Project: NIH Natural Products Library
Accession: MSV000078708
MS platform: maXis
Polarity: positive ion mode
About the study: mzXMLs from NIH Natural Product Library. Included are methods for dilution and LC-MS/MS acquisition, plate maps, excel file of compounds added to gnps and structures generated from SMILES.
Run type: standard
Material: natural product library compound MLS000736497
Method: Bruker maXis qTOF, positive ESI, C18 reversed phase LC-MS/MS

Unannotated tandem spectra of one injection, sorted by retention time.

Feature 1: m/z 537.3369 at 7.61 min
"369.198","999" "369.202","757" "535.318","587" "236.127","460" "272.156","381" "299.072","357" "425.247","357" "249.129","351" "284.295","351" "133.101","339"
"475.312","315" "514.711","315" "149.135","309" "195.065","309" "303.278","309" "202.126","297" "495.559","297" "193.060","291" "333.689","291" "370.208","291"
"110.845","285" "138.058","285" "260.016","285" "156.946","278" "419.248","278" "143.014","272" "153.066","272" "190.119","272"

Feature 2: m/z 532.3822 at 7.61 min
"143.019","999" "532.383","759" "496.326","674" "530.378","638" "425.214","614" "213.067","554" "219.173","554" "291.225","530" "183.062","518" "189.121","518"
"319.185","518" "447.284","518" "115.021","505" "333.209","493" "530.336","493" "104.999","481" "147.040","481" "175.038","481" "202.115","470" "371.162","470"
"407.209","470" "176.993","457" "249.113","457" "381.272","457" "451.186","457" "491.355","457" "235.162","445" "363.175","433"

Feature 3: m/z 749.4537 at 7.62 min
"725.483","999" "503.927","982" "298.174","964" "143.048","910" "233.160","874" "232.026","857" "347.794","857" "164.074","839" "538.393","839" "747.535","839"
"221.969","821" "474.310","785" "215.088","767" "303.081","767" "386.219","767" "745.527","767" "267.078","750" "594.326","750" "258.981","732" "175.107","714"
"255.015","696" "558.309","678" "586.276","678" "636.400","678" "301.147","660" "537.397","660" "629.462","660" "184.886","642"

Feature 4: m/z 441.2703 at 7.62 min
"352.688","999" "398.100","906" "385.234","870" "215.138","796" "252.096","685" "371.162","685" "124.076","611" "231.168","574" "397.243","555" "137.042","518"
"249.968","481" "387.119","333" "439.490","259" "234.077","93" "274.288","93"

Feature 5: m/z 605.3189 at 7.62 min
"537.397","999" "538.394","785" "603.418","392" "423.288","339" "544.390","339" "491.264","327" "271.943","309" "382.037","309" "311.179","285" "463.321","285"
"307.200","280" "569.356","280" "246.185","256" "309.335","256" "335.268","256" "168.219","250" "577.788","238" "227.194","232" "263.035","232" "535.348","232"
"538.276","232" "178.996","226" "279.154","226" "448.763","226" "433.267","214" "543.381","214" "159.937","208" "200.957","208"

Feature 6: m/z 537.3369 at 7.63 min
"369.208","999" "193.047","547" "214.077","488" "213.075","446" "167.070","399" "535.319","399" "423.198","381" "370.207","375" "296.003","363" "237.111","333"
"268.125","333" "534.382","333" "139.073","321" "388.247","321" "137.063","315" "196.070","315" "364.297","315" "178.064","309" "305.165","309" "102.089","303"
"284.283","285" "465.853","280" "194.059","274" "211.067","274" "282.269","274" "145.016","268" "191.105","268" "298.212","268"

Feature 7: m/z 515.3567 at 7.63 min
"143.017","999" "115.021","466" "133.029","164" "161.026","162" "105.002","101" "381.295","95" "141.962","75" "174.029","74" "110.991","69" "121.031","69"
"97.896","68" "113.018","68" "144.021","67" "145.008","63" "390.159","61" "119.012","58" "196.072","58" "106.990","57" "114.921","56" "262.135","56"
"305.212","53" "107.966","51" "379.785","51" "213.079","50" "116.027","49" "162.038","49" "287.205","46" "106.123","45"

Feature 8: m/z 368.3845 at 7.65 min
"299.950","999" "128.103","815" "306.894","815" "185.889","795" "335.053","795" "107.896","774" "152.943","713" "181.000","591" "229.033","550" "170.917","469"
"173.062","469" "366.732","204" "172.976","102"

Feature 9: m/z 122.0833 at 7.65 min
"106.066","999" "107.073","709" "108.074","320" "105.951","305"

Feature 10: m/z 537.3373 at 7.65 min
"369.203","999" "370.216","793" "397.942","734" "95.009","685" "213.075","685" "535.320","607" "208.134","588" "476.891","558" "299.781","548" "184.097","539"
"528.070","539" "363.102","519" "95.099","500" "141.084","500" "379.711","500" "400.108","490" "264.894","480" "373.809","480" "431.661","480" "139.076","470"
"394.705","470" "154.167","460" "423.198","460" "477.311","460" "482.319","460" "351.221","450" "338.270","441" "371.213","441"

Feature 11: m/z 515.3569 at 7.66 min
"143.016","999" "115.023","268" "144.018","158" "133.035","107" "145.012","93" "515.354","91" "119.014","67" "133.131","66" "105.003","65" "513.398","65"
"121.062","56" "116.025","55" "143.820","55" "513.335","55" "476.871","51" "482.262","50" "135.021","46" "194.049","46" "227.203","45" "144.891","42"
"161.027","42" "199.197","42" "318.794","39" "503.302","39"

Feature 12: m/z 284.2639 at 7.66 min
"148.980","999" "193.874","839" "128.110","779" "193.074","719" "176.847","420" "129.916","260"

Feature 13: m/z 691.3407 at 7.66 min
"537.392","999" "550.922","344" "466.249","337" "688.477","318" "226.957","304" "382.298","304" "478.075","304" "495.223","298" "563.365","298" "494.174","291"
"309.286","284" "390.254","284" "575.365","284" "242.985","271" "506.311","271" "118.096","265" "465.222","265" "173.079","258" "689.653","258" "251.181","251"
"334.198","251" "494.249","251" "447.257","245" "471.108","245" "476.241","245" "448.278","238" "682.122","238" "278.141","231"

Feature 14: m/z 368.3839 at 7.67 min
"298.350","999" "186.182","858" "187.823","765" "309.759","703" "141.938","671" "201.968","655" "207.105","640" "100.078","609" "268.270","593" "175.150","546"
"192.886","531" "355.152","531" "301.116","515" "343.908","437" "312.180","406" "191.003","390" "170.067","297" "161.140","265"

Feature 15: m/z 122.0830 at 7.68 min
"107.075","999" "106.066","543" "96.955","510"

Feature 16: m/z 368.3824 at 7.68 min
"296.243","999" "116.053","976" "163.162","976" "337.919","954" "351.161","954" "324.328","749" "157.069","727" "191.810","727" "301.154","704" "366.321","658"

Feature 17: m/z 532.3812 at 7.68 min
"423.202","999" "105.001","939" "211.061","880" "211.019","845" "104.927","738" "418.234","701" "495.334","690" "177.138","571" "193.025","571" "110.895","547"
"529.392","535" "179.000","523" "194.990","523" "219.173","523" "220.123","523" "210.995","512" "115.021","500" "143.021","500" "155.065","488" "165.057","488"
"133.040","452" "151.044","452" "266.139","440" "164.977","428" "166.094","428" "304.160","428" "465.330","428" "144.018","416"

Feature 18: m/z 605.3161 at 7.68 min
"537.393","999" "538.399","346" "539.397","343" "603.417","235" "180.997","173" "524.268","143" "182.223","130" "222.987","128" "602.701","128" "248.881","125"
"254.240","120" "603.469","120" "381.268","118" "179.997","113" "267.179","113" "603.324","113" "537.616","110" "158.970","108" "129.986","105" "191.097","100"
"574.373","100" "415.358","95" "522.379","95" "300.747","93" "305.219","93" "469.481","93" "132.982","90" "267.101","90"

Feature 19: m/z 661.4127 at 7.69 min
"123.043","999" "144.138","912" "187.153","877" "184.132","859" "415.175","841" "628.908","824" "174.140","789" "184.887","789" "311.123","754" "581.655","754"
"269.249","736" "284.980","736" "408.315","736" "658.358","736" "462.471","719" "555.486","719" "435.181","701" "191.108","684" "403.147","684" "589.364","684"
"376.206","666" "326.332","649" "577.377","649" "657.422","649" "318.176","631" "337.203","631" "458.793","631" "658.581","631"

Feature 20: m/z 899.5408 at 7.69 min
"537.395","999" "538.393","477" "348.233","129" "386.231","115" "284.164","113" "347.190","103" "897.615","103" "319.676","101" "293.680","99" "135.002","95"
"389.739","95" "347.138","93" "686.438","93" "313.169","91" "795.234","89" "516.342","87" "303.168","81" "539.395","79" "778.515","79" "218.979","77"
"325.093","77" "451.220","77" "525.554","77" "216.922","75" "412.229","75" "383.295","73" "390.140","73" "383.209","71"

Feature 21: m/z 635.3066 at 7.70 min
"205.085","999" "251.091","747" "211.095","515" "233.080","501" "633.436","392" "223.095","343" "131.088","326" "159.078","318" "576.381","283" "576.365","258"
"632.447","258" "463.228","255" "187.070","249" "207.106","246" "210.083","235" "311.281","232" "325.161","232" "153.091","218" "160.086","215" "575.354","198"
"340.209","175" "175.075","172" "519.279","172" "128.055","169" "515.329","169" "95.013","166" "180.949","160" "187.090","157"

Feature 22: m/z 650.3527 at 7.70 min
"590.396","999" "478.271","907" "344.168","841" "591.407","807" "456.288","758" "284.150","674" "569.413","549" "396.274","500" "319.185","466" "435.303","458"
"648.368","450" "207.082","441" "258.144","441" "126.043","425" "266.220","425" "647.432","425" "243.933","416" "378.224","416" "418.214","408" "100.112","400"
"537.413","400" "538.406","400" "136.070","383" "200.097","383" "282.098","375" "530.392","375" "345.175","366" "182.086","358"

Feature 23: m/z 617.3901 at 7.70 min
"577.338","999" "409.148","980" "240.956","814" "242.954","547" "579.335","528" "615.396","519" "220.977","385" "183.946","266" "567.468","266" "248.144","252"
"335.233","252" "294.130","247" "168.939","238" "179.968","238" "223.091","228" "287.060","224" "123.045","214" "213.096","214" "251.086","214" "411.163","214"
"202.121","209" "312.145","209" "331.127","209" "422.259","209" "206.093","205" "170.930","200" "238.966","200" "159.040","195"

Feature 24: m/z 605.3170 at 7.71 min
"537.389","999" "539.394","473" "538.394","448" "603.407","332" "226.948","245" "273.109","236" "388.106","203" "185.090","187" "421.047","187" "353.320","182"
"369.191","182" "378.278","182" "504.804","182" "603.341","182" "205.025","178" "285.279","178" "175.031","174" "196.784","174" "268.978","174" "317.027","174"
"331.823","174" "602.398","174" "515.461","170" "603.466","170" "180.981","166" "323.165","166" "504.330","166" "151.069","162"

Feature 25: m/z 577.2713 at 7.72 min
"575.423","999" "574.439","716" "240.961","687" "168.937","539" "574.391","510" "242.952","503" "412.150","489" "304.180","460" "131.089","453" "574.916","418"
"282.279","390" "317.172","383" "210.184","369" "392.368","361" "463.236","361" "194.124","354" "205.085","354" "233.081","333" "575.347","333" "177.092","312"
"519.367","312" "573.414","312" "575.050","312" "161.095","298" "273.090","298" "327.379","298" "441.441","298" "311.299","290"

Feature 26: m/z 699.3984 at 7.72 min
"311.294","999" "334.148","409" "157.096","396" "697.416","396" "266.997","388" "223.180","381" "206.899","375" "639.437","361" "207.022","347" "223.070","340"
"300.198","340" "133.067","326" "270.242","326" "183.153","319" "205.088","319" "395.278","319" "173.078","305" "441.307","305" "138.009","298" "178.965","298"
"250.170","291" "633.461","291" "185.109","284" "299.062","284" "621.409","284" "169.098","277" "420.300","277" "697.544","277"

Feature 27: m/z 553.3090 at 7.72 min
"551.353","999" "550.626","693" "185.081","549" "117.957","257" "439.225","239" "551.630","218" "392.261","197" "186.133","186" "525.991","186" "298.353","183"
"96.120","179" "167.074","179" "333.172","172" "177.091","169" "229.962","169" "362.188","165" "180.080","162" "179.117","155" "239.052","155" "327.103","155"
"125.060","151" "366.774","148" "139.112","144" "193.048","144" "489.284","144" "139.070","141" "437.211","141" "493.342","141"

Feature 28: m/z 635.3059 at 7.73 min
"205.084","999" "251.091","917" "575.353","877" "211.095","858" "233.081","574" "269.102","566" "632.436","508" "187.075","429" "131.086","334" "189.087","327"
"147.077","299" "177.092","299" "517.341","283" "311.292","275" "633.456","275" "562.171","260" "459.257","252" "159.080","244" "215.072","244" "216.076","228"
"463.231","228" "576.361","224" "137.011","220" "259.246","220" "153.098","201" "161.095","201" "206.088","201" "145.071","197"

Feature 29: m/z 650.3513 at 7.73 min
"590.401","999" "396.275","498" "284.147","494" "648.446","426" "591.404","386" "568.422","328" "154.082","299" "397.281","296" "456.287","270" "200.093","263"
"344.163","260" "398.279","260" "478.279","256" "165.049","252" "255.915","231" "479.285","227" "647.420","227" "267.937","220" "592.412","220" "285.235","216"
"479.473","198" "182.080","195" "337.250","191" "137.058","184" "266.212","184" "152.845","180" "280.163","180" "345.168","173"

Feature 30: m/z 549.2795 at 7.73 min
"225.075","999" "179.073","601" "438.221","513" "439.225","507" "185.079","476" "139.075","383" "226.070","368" "299.354","352" "433.258","352" "493.278","352"
"437.213","342" "482.257","290" "377.187","285" "151.088","274" "189.011","269" "117.957","259" "162.066","254" "193.048","254" "123.992","248" "312.178","248"
"135.973","243" "282.141","238" "115.954","233" "321.127","233" "327.105","228" "491.342","228" "346.782","217" "379.211","217"

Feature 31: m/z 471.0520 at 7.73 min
"172.115","999" "116.053","392" "173.117","388" "133.067","236" "149.014","227" "198.087","223" "99.083","214" "372.010","214" "311.288","210" "218.078","205"
"286.046","192" "129.981","187" "251.017","187" "288.025","183" "469.403","183" "98.038","178" "162.936","178" "299.227","170" "251.058","165" "363.185","161"
"233.002","147" "185.881","143" "268.019","143" "354.106","143" "279.104","134" "422.289","134" "135.116","116" "455.202","116"

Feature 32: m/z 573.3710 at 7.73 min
"168.935","999" "409.152","935" "515.350","819" "240.960","781" "172.108","653" "205.078","653" "350.170","653" "119.084","615" "283.266","615" "306.155","615"
"233.077","563" "438.206","563" "393.946","551" "165.164","538" "184.886","538" "376.182","538" "504.329","538" "269.242","525" "462.312","525" "311.295","512"
"488.289","500" "150.871","474" "381.302","474" "133.088","448" "212.042","435" "459.466","435" "464.231","422" "492.984","422"

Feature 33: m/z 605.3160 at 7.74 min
"537.392","999" "538.393","306" "539.369","196" "603.408","176" "164.984","142" "230.007","122" "196.000","117" "214.986","117" "210.992","114" "250.856","114"
"196.971","112" "371.668","112" "477.309","112" "326.288","109" "587.370","109" "603.350","109" "238.978","104" "247.201","104" "491.302","104" "499.389","104"
"288.836","102" "384.464","102" "436.287","102" "476.966","102" "180.008","99" "363.204","99" "508.535","99" "107.970","97"

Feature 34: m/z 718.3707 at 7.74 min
"716.434","999" "316.149","985" "288.162","891" "334.164","810" "405.224","810" "581.453","810" "345.183","769" "347.167","742" "715.486","742" "226.949","715"
"293.175","715" "537.385","715" "140.873","702" "277.114","702" "602.372","702" "405.308","688" "261.174","675" "105.039","621" "227.203","621" "259.100","621"
"267.111","621" "543.371","621" "265.140","607" "306.169","607" "486.279","607" "253.112","594" "216.143","580" "317.172","580"

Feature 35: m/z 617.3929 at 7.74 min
"240.959","999" "577.340","829" "409.145","493" "578.330","467" "579.341","449" "242.955","419" "411.138","419" "293.169","336" "241.966","327" "186.954","284"
"198.098","253" "175.946","240" "140.001","236" "538.424","236" "136.933","231" "223.138","227" "259.160","227" "410.146","227" "219.055","222" "124.049","218"
"390.910","218" "170.938","214" "412.139","214" "179.071","209" "232.993","209" "571.923","209" "95.093","205" "171.034","205"

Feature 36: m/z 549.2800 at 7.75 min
"225.074","999" "179.071","701" "489.322","691" "161.062","590" "207.064","512" "437.214","399" "133.061","396" "151.074","396" "226.079","361" "115.967","280"
"185.083","267" "377.193","264" "481.268","257" "439.226","236" "490.315","217" "299.346","198" "157.019","195" "189.051","195" "435.228","195" "281.140","176"
"378.200","166" "406.888","166" "109.031","163" "247.028","163" "137.010","160" "248.090","160" "181.077","157" "275.132","157"

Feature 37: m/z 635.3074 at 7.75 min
"251.092","999" "576.353","756" "269.101","701" "233.081","623" "209.086","564" "205.085","548" "343.192","521" "575.352","501" "159.082","470" "519.294","454"
"463.224","384" "270.095","321" "632.427","321" "633.443","321" "161.094","313" "223.090","310" "293.176","306" "325.153","302" "206.092","294" "147.076","282"
"234.149","282" "187.076","274" "249.113","274" "177.087","266" "460.267","262" "572.388","262" "523.256","259" "577.353","247"

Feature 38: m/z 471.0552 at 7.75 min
"172.116","999" "116.054","409" "286.035","269" "173.120","175" "207.142","171" "444.456","157" "170.989","154" "134.067","150" "155.806","147" "174.105","147"
"117.060","143" "266.012","143" "163.076","140" "210.077","140" "270.033","136" "268.025","133" "148.041","126" "210.978","126" "287.036","126" "294.215","115"
"105.082","94" "421.986","91" "468.916","87" "434.153","80" "469.369","80" "118.834","52"

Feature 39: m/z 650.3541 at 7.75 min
"590.403","999" "284.150","592" "591.410","546" "536.278","530" "153.059","507" "648.444","500" "537.403","484" "107.076","461" "535.352","446" "238.139","438"
"183.088","430" "568.423","430" "167.126","423" "154.087","415" "396.274","415" "217.127","384" "434.726","384" "250.257","369" "378.819","369" "146.065","361"
"298.160","361" "96.879","353" "158.965","353" "285.159","353" "302.167","353" "418.250","353" "535.319","353" "569.408","353"

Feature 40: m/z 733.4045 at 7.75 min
"279.085","999" "731.484","550" "187.074","510" "205.084","414" "235.101","338" "261.137","318" "449.214","318" "463.215","293" "255.097","288" "307.155","288"
"185.095","282" "568.364","282" "280.097","277" "393.180","277" "279.152","272" "376.275","272" "417.314","272" "480.846","272" "537.400","267" "247.172","262"
"133.092","257" "221.088","257" "173.056","247" "261.076","247" "324.174","247" "145.063","242" "188.080","242" "297.096","242"

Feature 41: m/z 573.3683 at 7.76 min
"541.837","999" "240.964","980" "138.980","960" "375.195","942" "203.149","883" "222.945","883" "403.207","883" "241.966","845" "288.035","845" "292.950","807"
"539.343","807" "218.919","788" "409.147","768" "272.123","749" "349.168","749" "459.291","749" "437.241","730" "291.083","711" "571.842","711" "165.090","672"
"460.294","672" "461.259","672" "505.331","672" "271.257","634" "304.767","634" "372.083","634" "301.206","615" "378.215","615"

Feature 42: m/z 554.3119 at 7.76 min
"551.355","999" "551.646","599" "129.988","567" "161.060","367" "207.136","361" "552.357","354" "106.078","335" "190.063","329" "163.109","322" "152.073","303"
"190.904","303" "438.206","303" "552.620","303" "554.318","303" "205.082","297" "105.072","284" "158.962","277" "494.275","277" "370.216","271" "491.324","271"
"512.081","271" "233.075","264" "207.062","258" "210.071","258" "231.092","258" "366.233","251" "489.957","251" "188.077","245"

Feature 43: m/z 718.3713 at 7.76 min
"658.426","999" "716.432","668" "656.440","527" "715.440","423" "292.163","392" "544.291","386" "334.163","380" "335.231","380" "660.435","368" "115.058","355"
"249.120","331" "357.153","331" "269.922","325" "382.208","325" "202.163","319" "545.309","319" "123.120","313" "307.793","313" "436.125","313" "655.428","313"
"471.397","306" "538.394","306" "549.342","306" "707.933","306" "149.130","300" "164.109","300" "295.119","300" "331.177","300"

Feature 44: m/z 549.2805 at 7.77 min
"161.060","999" "225.074","740" "489.315","630" "207.066","601" "133.064","541" "179.069","484" "151.074","302" "189.053","231" "377.189","213" "490.317","170"
"134.066","155" "226.079","138" "433.252","126" "378.195","123" "299.344","122" "137.062","120" "493.273","120" "437.213","119" "298.348","118" "438.209","115"
"227.089","108" "208.068","101" "183.067","92" "115.052","91" "139.076","91" "321.124","89" "201.069","83" "347.223","82"

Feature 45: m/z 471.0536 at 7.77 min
"172.115","999" "116.053","559" "173.118","256" "128.139","114" "117.057","91" "288.030","87" "173.139","63" "116.027","57" "335.315","51" "284.036","50"
"115.988","48" "122.082","48" "298.996","48" "100.866","47" "126.126","47" "138.065","46" "148.124","46" "172.029","46" "242.979","45" "208.068","44"
"259.032","44" "106.131","43" "191.986","43" "200.063","43" "174.208","42" "133.078","41" "271.023","41" "286.031","41"

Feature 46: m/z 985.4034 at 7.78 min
"471.103","999" "172.115","574" "473.102","499" "472.107","423" "474.102","204" "286.037","155" "116.052","152" "173.121","108" "537.391","93" "128.140","91"
"288.030","75" "475.104","58" "226.949","44" "113.032","43" "174.110","42" "169.877","38" "420.251","38" "453.251","38" "534.892","36" "220.078","36"
"472.168","35" "474.258","34" "274.139","34" "287.033","34" "311.074","34" "427.075","34" "440.045","34" "453.293","34"

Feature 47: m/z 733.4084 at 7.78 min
"279.089","999" "205.084","801" "239.083","732" "361.224","732" "561.342","633" "233.079","587" "279.154","541" "675.464","503" "297.094","465" "261.073","442"
"187.077","419" "303.164","419" "189.083","396" "293.089","396" "540.393","396" "195.098","389" "249.129","389" "291.154","389" "365.186","389" "731.453","389"
"335.156","381" "216.087","374" "226.106","374" "706.250","374" "730.384","374" "621.376","366" "263.206","359" "276.156","359"

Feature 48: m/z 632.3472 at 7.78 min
"251.091","999" "572.394","627" "630.391","523" "189.089","500" "516.321","476" "205.085","470" "244.130","447" "573.393","389" "308.156","378" "460.267","366"
"248.102","360" "122.100","348" "191.143","348" "290.139","348" "310.330","348" "198.128","343" "216.122","331" "447.330","325" "199.012","314" "576.377","314"
"240.896","308" "99.039","302" "100.990","302" "131.954","302" "178.106","302" "217.104","296" "233.076","296" "284.818","296"

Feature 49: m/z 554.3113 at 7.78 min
"551.353","999" "492.336","612" "552.353","568" "133.062","543" "185.079","462" "552.629","418" "95.084","387" "491.338","368" "239.049","343" "551.636","343"
"149.057","325" "220.909","325" "178.061","312" "153.897","306" "341.230","300" "411.400","300" "493.315","300" "124.036","293" "550.637","293" "107.083","281"
"223.082","281" "411.869","281" "501.437","281" "108.018","275" "181.083","269" "222.040","269" "140.074","262" "380.211","262"

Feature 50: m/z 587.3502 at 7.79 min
"219.170","999" "189.096","897" "281.300","863" "129.990","812" "263.293","812" "582.221","795" "201.089","762" "432.327","745" "479.272","745" "572.361","745"
"212.023","677" "231.110","660" "318.122","660" "306.092","643" "584.364","643" "577.625","626" "114.137","610" "280.059","593" "585.240","593" "289.117","576"
"307.113","542" "545.354","542" "311.284","508" "519.244","508" "584.533","508" "324.264","491" "371.166","474" "487.375","474"

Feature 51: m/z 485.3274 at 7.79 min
"123.120","999" "153.162","946" "149.023","928" "251.184","821" "400.303","732" "445.274","660" "483.324","643" "200.957","535" "438.193","535" "436.861","500"
"305.803","482" "482.248","482" "391.717","428" "483.582","339" "357.037","214" "319.946","143"
